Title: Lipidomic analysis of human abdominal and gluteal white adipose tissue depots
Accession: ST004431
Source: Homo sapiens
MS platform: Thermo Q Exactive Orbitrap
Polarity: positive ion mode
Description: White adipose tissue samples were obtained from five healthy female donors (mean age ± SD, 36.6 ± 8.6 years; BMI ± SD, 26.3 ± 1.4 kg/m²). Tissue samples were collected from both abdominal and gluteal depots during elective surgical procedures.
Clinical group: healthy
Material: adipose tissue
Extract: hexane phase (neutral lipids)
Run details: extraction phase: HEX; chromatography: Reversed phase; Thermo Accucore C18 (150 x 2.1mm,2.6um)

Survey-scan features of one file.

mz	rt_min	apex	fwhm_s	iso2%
949.7451	22.04	9.3e5	24	-
845.7017	22.04	8.5e5	13	-
563.5043	22.04	6.7e5	29	-
684.4905	22.04	3.9e5	182	-
825.7098	22.08	9.1e5	10	-
846.7061	22.08	7.8e5	16	-
482.4063	22.08	7.0e5	656	-
780.7444	22.08	5.5e5	13	-
508.3856	22.08	5.4e5	37	-
284.3318	22.08	5.1e5	26	-
873.7211	22.08	4.6e5	18	-
819.7280	22.08	4.3e5	24	-
368.4255	22.08	3.5e5	39	-
341.3052	22.08	2.4e5	24	-
941.8339	22.13	8.7e5	21	-
617.5513	22.13	7.3e5	18	-
898.8226	22.13	6.5e5	13	-
589.5203	22.13	6.2e5	18	-
924.7367	22.13	5.2e5	13	-
464.3593	22.13	4.4e5	31	-
474.3071	22.13	4.1e5	37	-
512.4169	22.13	3.5e5	37	-
563.5405	22.17	1.1e6	18	-
959.8056	22.17	9.0e5	13	-
817.7656	22.17	3.6e5	26	-
975.7642	22.17	3.3e5	16	-
808.7398	22.17	3.1e5	29	-
369.1258	22.17	2.3e5	31	-
342.3735	22.17	2.2e5	21	-
698.2554	22.17	2.1e5	21	-
847.7600	22.21	1.6e6	45	-
968.8648	22.21	1.1e6	16	-
813.7327	22.21	8.4e5	13	-
791.7520	22.21	7.6e5	10	-
535.5098	22.21	7.0e5	18	-
939.8582	22.21	5.9e5	21	-
1006.8803	22.21	5.2e5	13	-
509.4942	22.21	4.6e5	21	-
818.7256	22.21	4.4e5	31	-
251.0472	22.21	4.1e5	13	-
403.2331	22.21	2.3e5	16	-
952.8321	22.26	1.5e6	13	-
796.7402	22.26	7.5e5	24	-
537.5247	22.26	5.5e5	18	-
792.7082	22.26	3.9e5	26	-
865.7190	22.30	1.2e6	16	-
885.7286	22.30	1.1e6	16	-
937.7472	22.30	8.6e5	16	-
875.8276	22.30	4.3e5	13	-
842.7307	22.30	4.2e5	13	-
263.2373	22.30	2.4e5	16	-
935.8629	22.34	1.6e6	18	-
429.3734	22.34	5.6e5	24	-
314.2695	22.34	3.2e5	29	-
309.2274	22.34	2.4e5	16	-
296.2304	22.34	1.7e5	13	-
970.8812	22.39	1.1e6	18	-
820.7773	22.39	9.0e5	32	-
929.9380	22.39	5.1e5	13	-
646.3819	22.39	3.8e5	11	-
284.2949	22.39	3.5e5	21	-
684.2029	22.39	3.2e5	29	-
611.5446	22.39	2.7e5	18	-
822.7923	22.43	1.5e6	13	-
993.7659	22.43	5.5e5	13	-
552.4119	22.43	5.0e5	251	-
419.2479	22.43	4.7e5	71	-
636.5562	22.43	3.8e5	58	-
299.2585	22.43	2.4e5	21	-
419.3159	22.48	3.6e5	13	-
844.7387	22.52	9.2e5	24	-
967.7436	22.52	6.8e5	16	-
584.5252	22.52	3.9e5	26	-
396.3675	22.56	3.7e5	42	-
460.3645	22.56	2.3e5	24	-
605.4686	22.61	5.3e5	21	-
905.6371	22.65	8.3e5	13	-
976.8869	22.69	8.6e5	26	-
570.4584	22.69	4.2e5	656	-
865.7671	22.74	6.2e5	32	-
601.5194	22.74	3.5e5	16	-
938.8531	22.78	1.6e6	16	-
878.9846	22.83	1.6e6	16	-
887.8292	22.83	1.5e6	13	-
394.3535	22.83	4.2e5	627	-
971.8860	22.87	1.1e6	42	-
607.5591	22.87	1.0e6	32	-
877.9757	22.87	7.5e5	11	-
835.7588	22.87	3.2e5	98	-
1019.7437	22.91	6.8e5	18	-
942.8480	22.91	6.2e5	29	-
341.3056	22.91	4.3e5	26	-
618.3493	22.91	3.3e5	21	-
1126.9931	22.96	9.3e5	45	-
839.7490	22.96	6.8e5	16	-
950.8716	22.96	6.3e5	21	-
941.7282	22.96	5.2e5	21	-
453.3269	22.96	2.5e5	21	-
970.8818	23.00	1.6e6	45	-
589.5561	23.00	8.6e5	32	-
968.7456	23.00	5.5e5	24	-
549.4885	23.00	4.9e5	53	-
922.7908	23.00	4.8e5	11	-
921.7889	23.00	4.4e5	24	-
954.8490	23.00	4.2e5	13	-
380.3378	23.00	2.7e5	593	-
514.4106	23.00	2.1e5	16	-
794.7245	23.05	7.8e5	399	-
1008.8944	23.05	6.7e5	29	-
608.5712	23.05	2.1e5	16	-
983.8835	23.09	1.5e6	40	-
845.7990	23.09	9.5e5	16	21
792.7086	23.09	5.1e5	149	-
943.8539	23.09	4.0e5	21	-
585.5291	23.09	2.8e5	48	-
311.2581	23.09	2.5e5	585	-
565.5475	23.09	2.4e5	13	-
915.7155	23.13	6.9e5	11	-
853.9157	23.13	6.5e5	11	-
942.7365	23.13	6.1e5	18	-
991.7906	23.13	6.0e5	13	-
993.7327	23.13	5.0e5	13	-
891.7853	23.13	4.6e5	26	-
464.3593	23.13	3.8e5	212	-
399.2515	23.13	3.0e5	574	-
939.7781	23.18	9.3e5	21	28
395.3643	23.18	9.2e5	643	-
1153.0128	23.18	7.9e5	32	-
613.5602	23.18	5.5e5	84	-
619.5671	23.18	5.1e5	24	-
1009.8988	23.18	3.9e5	29	-
924.8541	23.18	3.3e5	13	-
980.8629	23.18	2.7e5	11	-
617.5527	23.18	2.3e5	16	-
876.8382	23.22	1.4e6	32	-
874.8237	23.22	1.2e6	18	-
949.8212	23.22	7.9e5	26	-
591.5716	23.22	7.6e5	18	-
685.2052	23.22	2.7e5	26	-
760.2201	23.22	1.7e5	13	-
537.5247	23.27	1.4e6	13	-
819.7815	23.27	1.3e6	16	-
1031.8233	23.27	7.3e5	16	-
887.7495	23.27	5.8e5	11	-
309.2277	23.27	2.5e5	585	-
625.2378	23.27	2.4e5	34	-
1114.9960	23.27	2.4e5	16	-
826.7781	23.27	2.2e5	21	-
877.7307	23.27	2.1e5	29	-
1021.7965	23.27	2.1e5	13	-
293.1965	23.27	1.5e5	24	-
979.8097	23.31	1.4e6	18	33
638.5731	23.31	8.7e5	666	-
958.8011	23.31	8.6e5	11	-
796.7396	23.31	5.5e5	215	-
593.5513	23.31	5.4e5	29	-
822.7930	23.31	5.0e5	13	-
565.5205	23.31	4.6e5	11	-
517.4306	23.31	4.4e5	637	-
795.7277	23.31	4.1e5	40	-
837.7754	23.31	3.9e5	45	-
601.5217	23.31	2.5e5	131	-
277.1288	23.31	2.5e5	580	-
1141.0113	23.31	2.1e5	11	-
923.8708	23.31	2.0e5	21	-
903.7476	23.31	1.9e5	16	-
1010.9120	23.35	1.4e6	24	41
591.5360	23.35	6.3e5	16	-
611.5458	23.35	3.1e5	601	-
861.7737	23.35	2.9e5	48	-
955.7503	23.35	2.6e5	16	-
483.4093	23.35	2.0e5	34	-
780.7822	23.35	1.9e5	11	-
488.3591	23.35	1.8e5	32	-
256.2638	23.35	1.7e5	21	-
869.7579	23.40	1.5e6	16	-
965.7774	23.40	9.4e5	13	-
659.5984	23.40	3.1e5	13	-
447.3476	23.40	2.0e5	24	-
527.4359	23.40	1.9e5	34	-
280.1629	23.40	1.6e5	16	-
834.7564	23.44	3.7e5	188	-
556.8607	23.44	2.6e5	19	-
624.8485	23.44	2.1e5	19	-
772.5432	23.44	1.7e5	24	-
516.3907	23.44	1.6e5	11	-
474.3073	23.49	4.6e5	590	-
889.8058	23.49	4.3e5	37	-
362.2261	23.49	3.9e5	172	-
855.7769	23.49	3.2e5	11	-
291.1957	23.49	2.3e5	69	-
946.8297	23.49	2.0e5	19	-
531.4093	23.49	1.9e5	37	-
815.7490	23.53	8.9e5	16	-
877.8427	23.53	8.3e5	13	-
816.7516	23.53	7.6e5	11	-
818.7250	23.53	5.2e5	212	-
1038.9829	23.53	3.0e5	21	-
758.2231	23.53	2.7e5	561	-
1063.7698	23.53	2.6e5	13	-
